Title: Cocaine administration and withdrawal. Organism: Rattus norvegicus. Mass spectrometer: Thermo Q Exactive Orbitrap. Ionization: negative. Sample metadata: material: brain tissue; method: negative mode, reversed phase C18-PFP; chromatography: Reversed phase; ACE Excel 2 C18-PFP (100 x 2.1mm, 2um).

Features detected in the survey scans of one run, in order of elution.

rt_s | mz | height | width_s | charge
39 | 545.0 | 2.5e4 | 3 | -
39 | 466.9 | 2.4e4 | 2 | -
39 | 582.6 | 2.4e4 | 2 | -
39 | 642.9 | 2.4e4 | 4 | -
39 | 924.0 | 2.4e4 | 4 | 1
39 | 313.1 | 2.4e4 | 3 | -
39 | 516.8 | 2.4e4 | 3 | -
39 | 407.0 | 2.4e4 | 3 | -
39 | 716.7 | 2.4e4 | 4 | -
39 | 345.8 | 2.3e4 | 2 | -
39 | 847.6 | 2.3e4 | 4 | -
39 | 868.3 | 2.3e4 | 2 | -
39 | 873.9 | 2.3e4 | 3 | -
39 | 513.4 | 2.3e4 | 4 | -
39 | 589.6 | 2.3e4 | 2 | -
39 | 829.9 | 2.3e4 | 3 | -
39 | 719.8 | 2.3e4 | 3 | 1
39 | 800.7 | 2.3e4 | 4 | 1
39 | 529.8 | 2.3e4 | 2 | -
39 | 773.1 | 2.3e4 | 2 | -
39 | 578.7 | 2.3e4 | 2 | -
39 | 487.0 | 2.2e4 | 4 | -
39 | 688.4 | 2.2e4 | 3 | -
39 | 685.1 | 2.2e4 | 2 | -
39 | 457.8 | 2.2e4 | 4 | -
39 | 432.9 | 2.2e4 | 3 | -
39 | 780.8 | 2.1e4 | 3 | -
39 | 661.0 | 2.1e4 | 3 | -
39 | 495.6 | 2.1e4 | 2 | -
39 | 839.5 | 2.1e4 | 3 | -
39 | 537.9 | 2.0e4 | 4 | -
39 | 905.7 | 2.0e4 | 4 | 1
39 | 378.0 | 2.0e4 | 3 | -
39 | 754.0 | 2.0e4 | 2 | -
39 | 806.7 | 2.0e4 | 4 | -
39 | 199.1 | 1.9e4 | 4 | -
39 | 686.1 | 1.9e4 | 2 | -
39 | 416.9 | 1.9e4 | 3 | -
39 | 935.5 | 1.8e4 | 2 | -
39 | 699.9 | 1.8e4 | 4 | -
39 | 714.8 | 1.8e4 | 6 | -
39 | 709.8 | 1.8e4 | 6 | -
39 | 738.6 | 1.8e4 | 4 | -
39 | 663.7 | 1.8e4 | 5 | -
39 | 551.7 | 1.8e4 | 4 | -
39 | 650.0 | 1.7e4 | 2 | -
39 | 962.5 | 1.7e4 | 3 | -
39 | 735.6 | 1.7e4 | 4 | -
39 | 786.5 | 1.7e4 | 3 | -
39 | 574.8 | 1.7e4 | 3 | -
39 | 658.7 | 1.6e4 | 2 | -
39 | 517.7 | 1.6e4 | 2 | -
39 | 321.0 | 1.6e4 | 3 | -
39 | 564.0 | 1.6e4 | 3 | -
39 | 713.9 | 1.6e4 | 4 | -
39 | 153.0 | 1.5e4 | 6 | -
39 | 212.1 | 1.5e4 | 3 | -
39 | 654.8 | 1.5e4 | 4 | -
39 | 893.5 | 1.5e4 | 3 | -
39 | 554.9 | 1.4e4 | 4 | -
39 | 960.3 | 1.4e4 | 3 | -
39 | 559.9 | 1.2e4 | 5 | -
39 | 859.4 | 1.2e4 | 3 | -
39 | 158.1 | 1.2e4 | 5 | -
39 | 683.5 | 1.1e4 | 4 | -
40 | 260.9 | 6.2e4 | 4 | -
40 | 284.0 | 5.9e4 | 2 | -
40 | 188.0 | 5.3e4 | 3 | -
40 | 291.2 | 4.8e4 | 2 | -
40 | 747.5 | 4.2e4 | 2 | -
40 | 422.9 | 3.9e4 | 2 | -
40 | 519.9 | 3.8e4 | 2 | -
40 | 526.9 | 3.4e4 | 3 | 1
40 | 183.1 | 3.1e4 | 4 | -
40 | 489.9 | 2.6e4 | 2 | -
40 | 900.8 | 2.6e4 | 2 | -
40 | 211.1 | 2.6e4 | 4 | -
40 | 953.9 | 2.5e4 | 2 | -
40 | 724.8 | 2.5e4 | 2 | -
40 | 933.8 | 2.5e4 | 4 | -
40 | 563.0 | 2.5e4 | 4 | -
40 | 580.7 | 2.4e4 | 3 | -
40 | 830.6 | 2.4e4 | 2 | 1
40 | 705.1 | 2.4e4 | 2 | -
40 | 690.7 | 2.4e4 | 2 | -
40 | 635.8 | 2.4e4 | 3 | -
40 | 581.9 | 2.3e4 | 4 | -
40 | 595.8 | 2.3e4 | 4 | -
40 | 881.2 | 2.2e4 | 2 | -
40 | 604.8 | 2.2e4 | 3 | -
40 | 594.7 | 2.2e4 | 4 | -
40 | 500.0 | 2.2e4 | 3 | -
40 | 850.8 | 2.1e4 | 3 | -
40 | 729.7 | 2.1e4 | 4 | -
40 | 477.9 | 2.0e4 | 3 | -
40 | 444.9 | 2.0e4 | 4 | -
40 | 458.8 | 2.0e4 | 5 | -
40 | 473.9 | 2.0e4 | 4 | -
40 | 535.7 | 1.9e4 | 4 | -
40 | 648.0 | 1.9e4 | 4 | -
40 | 424.0 | 1.9e4 | 4 | -
40 | 570.0 | 1.9e4 | 3 | -
40 | 907.9 | 1.9e4 | 3 | 1
40 | 802.7 | 1.9e4 | 2 | -
40 | 539.9 | 1.8e4 | 6 | -
40 | 455.8 | 1.8e4 | 3 | -
40 | 768.8 | 1.8e4 | 2 | -
40 | 437.9 | 1.8e4 | 3 | -
40 | 656.8 | 1.7e4 | 3 | -
40 | 897.6 | 1.7e4 | 3 | -
40 | 421.9 | 1.7e4 | 4 | -
40 | 448.9 | 1.7e4 | 3 | -
40 | 641.0 | 1.7e4 | 4 | -
40 | 584.8 | 1.7e4 | 4 | -
40 | 476.9 | 1.7e4 | 4 | -
40 | 791.7 | 1.6e4 | 3 | -
40 | 679.0 | 1.6e4 | 3 | -
40 | 585.8 | 1.6e4 | 4 | -
40 | 988.7 | 1.6e4 | 3 | -
40 | 570.9 | 1.6e4 | 3 | -
40 | 515.8 | 1.5e4 | 4 | -
40 | 751.8 | 1.5e4 | 3 | -
40 | 506.9 | 1.4e4 | 4 | -
40 | 454.0 | 1.4e4 | 7 | -
40 | 961.6 | 1.4e4 | 3 | -
40 | 163.0 | 1.3e4 | 5 | -
40 | 481.8 | 1.3e4 | 3 | -
40 | 424.9 | 1.2e4 | 3 | -
40 | 865.2 | 1.2e4 | 3 | -
40 | 388.0 | 5.5e4 | 4 | -
40 | 324.2 | 4.1e4 | 3 | -
40 | 310.0 | 3.8e4 | 4 | -
40 | 438.9 | 3.3e4 | 2 | -
40 | 588.0 | 2.9e4 | 2 | -
40 | 226.0 | 2.7e4 | 3 | -
40 | 461.1 | 2.7e4 | 2 | -
40 | 426.0 | 2.6e4 | 3 | -
40 | 431.9 | 2.5e4 | 3 | -
40 | 928.4 | 2.5e4 | 3 | -
40 | 673.2 | 2.5e4 | 3 | -
40 | 945.8 | 2.5e4 | 2 | -
40 | 597.1 | 2.4e4 | 5 | -
40 | 619.0 | 2.4e4 | 4 | -
40 | 926.3 | 2.3e4 | 3 | -
40 | 456.8 | 2.3e4 | 3 | -
40 | 651.0 | 2.3e4 | 2 | -
40 | 550.8 | 2.3e4 | 3 | -
40 | 612.9 | 2.3e4 | 4 | -
40 | 707.2 | 2.2e4 | 2 | -
40 | 579.7 | 2.1e4 | 2 | -
40 | 459.9 | 2.1e4 | 4 | -
40 | 953.1 | 2.1e4 | 3 | -
40 | 429.0 | 2.1e4 | 4 | -
40 | 514.0 | 2.0e4 | 4 | -
40 | 328.1 | 2.0e4 | 4 | -
40 | 634.9 | 2.0e4 | 3 | -
40 | 611.8 | 2.0e4 | 4 | -
40 | 712.1 | 1.9e4 | 4 | -
40 | 876.5 | 1.9e4 | 4 | -
40 | 832.9 | 1.9e4 | 5 | -
40 | 916.7 | 1.9e4 | 4 | -
40 | 739.2 | 1.8e4 | 4 | -
40 | 824.8 | 1.8e4 | 4 | -
40 | 965.7 | 1.8e4 | 3 | 1
40 | 697.8 | 1.8e4 | 2 | -
40 | 755.0 | 1.8e4 | 5 | -
40 | 606.9 | 1.8e4 | 4 | -
40 | 523.9 | 1.7e4 | 5 | -
40 | 417.9 | 1.7e4 | 3 | -
40 | 687.7 | 1.7e4 | 5 | -
40 | 471.8 | 1.6e4 | 2 | -
40 | 552.9 | 1.6e4 | 5 | -
40 | 616.1 | 1.4e4 | 5 | -
40 | 995.7 | 1.3e4 | 4 | -
40 | 990.3 | 1.2e4 | 3 | -
41 | 442.9 | 5.0e4 | 2 | -
41 | 92.1 | 4.9e4 | 2 | -
41 | 252.0 | 3.9e4 | 3 | -
41 | 219.0 | 3.8e4 | 2 | -
41 | 626.8 | 3.2e4 | 2 | -
41 | 349.1 | 3.1e4 | 4 | -
41 | 400.0 | 2.9e4 | 3 | -
41 | 939.6 | 2.7e4 | 3 | -
41 | 130.1 | 2.7e4 | 2 | -
41 | 362.1 | 2.6e4 | 4 | -
41 | 202.1 | 2.5e4 | 4 | -
41 | 860.4 | 2.4e4 | 4 | -
41 | 543.1 | 2.4e4 | 5 | -
41 | 794.1 | 2.4e4 | 4 | -
41 | 303.2 | 2.4e4 | 3 | -
41 | 621.0 | 2.3e4 | 2 | -
41 | 910.7 | 2.3e4 | 4 | -
41 | 983.2 | 2.3e4 | 4 | -
41 | 576.0 | 2.3e4 | 4 | -
41 | 370.2 | 2.3e4 | 4 | -
41 | 841.8 | 2.2e4 | 3 | -
41 | 504.1 | 2.0e4 | 2 | -
41 | 274.1 | 2.0e4 | 4 | -
41 | 609.9 | 2.0e4 | 2 | -
41 | 621.9 | 2.0e4 | 4 | -
41 | 412.2 | 2.0e4 | 3 | -
41 | 418.9 | 1.9e4 | 4 | -
41 | 972.7 | 1.9e4 | 2 | -
41 | 930.0 | 1.9e4 | 4 | -
41 | 203.0 | 1.9e4 | 4 | -
41 | 282.1 | 1.8e4 | 4 | -
41 | 751.1 | 1.8e4 | 4 | -
41 | 115.0 | 1.7e4 | 2 | -
41 | 415.9 | 1.7e4 | 4 | -
41 | 265.1 | 1.7e4 | 4 | -
41 | 409.0 | 1.7e4 | 4 | -
41 | 713.1 | 1.7e4 | 4 | -
41 | 316.0 | 1.4e4 | 6 | -
41 | 402.9 | 5.2e4 | 2 | -
41 | 381.0 | 4.5e4 | 2 | -
41 | 285.1 | 4.5e4 | 2 | -
41 | 149.0 | 4.5e4 | 3 | -
41 | 441.9 | 4.3e4 | 3 | -
41 | 105.1 | 4.2e4 | 2 | -
41 | 280.0 | 4.2e4 | 2 | -
41 | 270.0 | 3.8e4 | 2 | -
41 | 409.9 | 3.6e4 | 3 | -
41 | 123.1 | 2.8e4 | 2 | -
41 | 116.1 | 2.7e4 | 2 | -
41 | 743.7 | 2.5e4 | 4 | -
41 | 467.9 | 2.5e4 | 3 | -
41 | 317.2 | 2.4e4 | 2 | -
41 | 231.1 | 2.4e4 | 4 | -
41 | 348.0 | 2.3e4 | 5 | -
41 | 144.1 | 2.3e4 | 4 | -
41 | 502.2 | 2.1e4 | 2 | -
41 | 452.9 | 1.9e4 | 4 | -
41 | 918.5 | 1.8e4 | 4 | -
41 | 649.6 | 1.7e4 | 2 | -
41 | 772.5 | 1.3e4 | 2 | -
41 | 549.5 | 1.3e4 | 2 | -
41 | 85.0 | 1.1e4 | 2 | -
42 | 93.1 | 6.2e4 | 2 | -
42 | 175.1 | 5.8e4 | 2 | -
42 | 250.0 | 5.3e4 | 2 | -
42 | 222.1 | 5.2e4 | 2 | 1
42 | 331.2 | 4.3e4 | 3 | -
42 | 350.2 | 4.3e4 | 4 | -
42 | 411.0 | 4.2e4 | 3 | -
42 | 546.0 | 1.4e4 | 5 | -
42 | 346.2 | 4.2e4 | 2 | -
42 | 398.0 | 4.1e4 | 3 | -
42 | 429.9 | 3.9e4 | 5 | 1
42 | 151.0 | 3.6e4 | 2 | -
42 | 382.0 | 3.5e4 | 2 | -
42 | 228.2 | 3.2e4 | 2 | -
42 | 355.0 | 3.0e4 | 5 | -
42 | 209.1 | 2.8e4 | 2 | -
42 | 340.0 | 2.4e4 | 3 | -
42 | 378.5 | 2.3e4 | 2 | -
42 | 257.1 | 1.9e4 | 2 | -
42 | 170.2 | 1.2e4 | 1 | -
42 | 536.6 | 1.2e4 | 2 | -
42 | 559.0 | 1.2e4 | 1 | -
42 | 278.2 | 9.5e3 | 2 | -
42 | 194.1 | 7.9e3 | 2 | -
42 | 602.2 | 6.9e3 | 2 | -
42 | 385.1 | 5.6e4 | 2 | 1
42 | 354.0 | 4.6e4 | 3 | -
42 | 379.0 | 3.1e4 | 3 | -
42 | 369.1 | 3.1e4 | 2 | -
42 | 363.1 | 2.4e4 | 4 | -
42 | 338.1 | 2.3e4 | 4 | -
42 | 195.1 | 2.2e4 | 2 | -
42 | 121.1 | 2.1e4 | 3 | -
42 | 521.0 | 1.9e4 | 5 | -
42 | 273.1 | 1.8e4 | 1 | -
43 | 165.1 | 4.4e4 | 2 | -
43 | 103.1 | 3.2e4 | 5 | -
43 | 882.6 | 3.0e4 | 2 | -
43 | 543.9 | 2.8e4 | 2 | -
43 | 524.7 | 2.6e4 | 2 | 1
43 | 205.0 | 2.2e4 | 1 | -
43 | 692.8 | 2.1e4 | 6 | -
43 | 432.7 | 1.0e4 | 2 | -
43 | 711.6 | 8.3e3 | 2 | -
43 | 688.9 | 2.4e4 | 2 | 1
43 | 698.8 | 1.2e4 | 2 | -
43 | 693.5 | 6.7e3 | 2 | -
43 | 844.3 | 4.5e4 | 2 | 1
43 | 676.2 | 3.9e4 | 2 | -
43 | 516.2 | 2.3e4 | 3 | -
43 | 947.9 | 1.8e4 | 3 | -
43 | 176.2 | 1.3e4 | 3 | -
43 | 858.0 | 7.8e3 | 3 | -
44 | 605.2 | 1.2e4 | 7 | -
44 | 704.1 | 6.5e3 | 6 | -
44 | 438.1 | 6.1e4 | 2 | -
44 | 883.2 | 4.7e4 | 2 | 1
44 | 443.9 | 3.8e4 | 3 | -
44 | 281.0 | 2.8e4 | 3 | -
44 | 986.0 | 2.6e4 | 2 | -
44 | 940.9 | 2.1e4 | 2 | 1
44 | 631.1 | 1.8e4 | 2 | 1
44 | 780.8 | 1.8e4 | 2 | 1
44 | 960.0 | 1.7e4 | 2 | -
44 | 644.2 | 1.4e4 | 2 | -
44 | 256.0 | 1.3e4 | 1 | -
44 | 547.1 | 1.3e4 | 3 | -
44 | 146.2 | 1.1e4 | 2 | -
44 | 988.2 | 9.7e3 | 2 | -
44 | 767.1 | 9.4e3 | 2 | -
44 | 968.2 | 9.0e3 | 2 | -
44 | 864.3 | 8.4e3 | 3 | -
44 | 649.2 | 8.1e3 | 3 | -
44 | 981.3 | 7.7e3 | 3 | -
44 | 983.0 | 6.9e3 | 2 | -
45 | 715.0 | 6.1e4 | 2 | 1
45 | 889.1 | 6.0e4 | 2 | 1
45 | 386.9 | 4.4e4 | 4 | -
45 | 870.2 | 4.3e4 | 2 | 1
45 | 425.0 | 3.1e4 | 5 | -
45 | 309.1 | 2.7e4 | 2 | -
45 | 992.2 | 2.3e4 | 3 | 1
45 | 355.2 | 2.3e4 | 3 | -
45 | 818.2 | 2.3e4 | 2 | 1
45 | 611.3 | 2.2e4 | 3 | -
45 | 618.1 | 2.0e4 | 3 | 1
45 | 600.0 | 1.4e4 | 2 | -
45 | 813.1 | 1.4e4 | 3 | -
45 | 435.0 | 1.3e4 | 2 | -
45 | 490.8 | 1.3e4 | 3 | 1
45 | 769.0 | 1.2e4 | 2 | -
45 | 320.0 | 1.2e4 | 3 | -
45 | 974.3 | 1.1e4 | 1 | -
45 | 523.1 | 1.1e4 | 3 | -
45 | 280.6 | 1.1e4 | 3 | -
45 | 206.1 | 1.0e4 | 3 | -
45 | 431.2 | 9.5e3 | 2 | -
45 | 706.9 | 9.0e3 | 3 | -
45 | 805.2 | 7.9e3 | 3 | -
45 | 650.1 | 7.7e3 | 3 | -
45 | 956.1 | 7.4e3 | 3 | 1
45 | 277.1 | 6.2e3 | 3 | -
45 | 786.1 | 5.9e4 | 3 | 1
45 | 129.1 | 3.5e4 | 2 | -
45 | 456.0 | 2.6e4 | 2 | 1
45 | 354.1 | 2.2e4 | 3 | -
45 | 423.2 | 1.8e4 | 2 | -
45 | 697.0 | 1.7e4 | 2 | 1
45 | 96.9 | 1.1e4 | 12 | -
45 | 313.2 | 9.7e3 | 3 | -
45 | 726.1 | 7.9e3 | 2 | -
45 | 703.1 | 7.7e3 | 3 | -
46 | 608.9 | 2.0e4 | 1 | -
46 | 721.2 | 1.4e4 | 2 | 1
46 | 353.3 | 1.3e4 | 3 | -
46 | 163.3 | 1.0e4 | 4 | -
46 | 350.1 | 9.6e3 | 2 | -
46 | 226.0 | 9.5e3 | 4 | -
46 | 220.2 | 8.5e3 | 2 | -
46 | 530.1 | 8.2e3 | 3 | 1
46 | 800.2 | 6.9e3 | 4 | -
46 | 709.1 | 6.1e3 | 1 | -
46 | 362.1 | 5.6e4 | 2 | 1
46 | 166.1 | 5.3e4 | 2 | -
46 | 844.9 | 2.0e4 | 1 | -
46 | 379.1 | 1.2e4 | 2 | -
46 | 283.2 | 1.1e4 | 3 | -
46 | 465.2 | 1.0e4 | 1 | -
46 | 100.1 | 7.1e3 | 2 | -
46 | 158.0 | 4.5e4 | 3 | -
46 | 606.0 | 3.1e4 | 3 | 1
46 | 225.1 | 2.3e4 | 4 | -
46 | 450.1 | 1.4e4 | 4 | 1
46 | 159.1 | 1.0e4 | 3 | -
46 | 380.1 | 6.4e3 | 3 | -
46 | 761.0 | 6.0e3 | 3 | -
47 | 174.1 | 3.4e4 | 4 | -
47 | 233.2 | 2.1e4 | 3 | -
47 | 144.1 | 2.7e4 | 2 | -
47 | 188.1 | 1.2e4 | 4 | -
47 | 443.0 | 1.2e4 | 4 | -
47 | 648.1 | 1.0e4 | 2 | -
47 | 242.1 | 7.7e3 | 3 | -
48 | 367.1 | 1.4e4 | 4 | -
48 | 527.1 | 1.1e4 | 2 | -
48 | 372.1 | 1.1e4 | 3 | -
48 | 413.3 | 8.7e3 | 2 | -
48 | 448.1 | 7.7e3 | 2 | 1
48 | 486.0 | 7.4e3 | 3 | -
48 | 532.0 | 7.0e3 | 3 | 1
48 | 706.0 | 6.3e3 | 3 | -
48 | 299.1 | 5.1e4 | 2 | 1
48 | 365.1 | 4.5e4 | 3 | -
48 | 316.2 | 3.8e4 | 3 | 1
48 | 160.1 | 3.5e4 | 2 | -
48 | 251.2 | 2.0e4 | 2 | -
48 | 414.0 | 1.7e4 | 2 | -
48 | 351.1 | 1.5e4 | 2 | -
48 | 278.1 | 1.4e4 | 2 | -
48 | 407.3 | 1.3e4 | 2 | -
48 | 528.1 | 1.1e4 | 2 | 1
48 | 259.2 | 1.1e4 | 2 | 1
48 | 274.3 | 9.6e3 | 2 | -
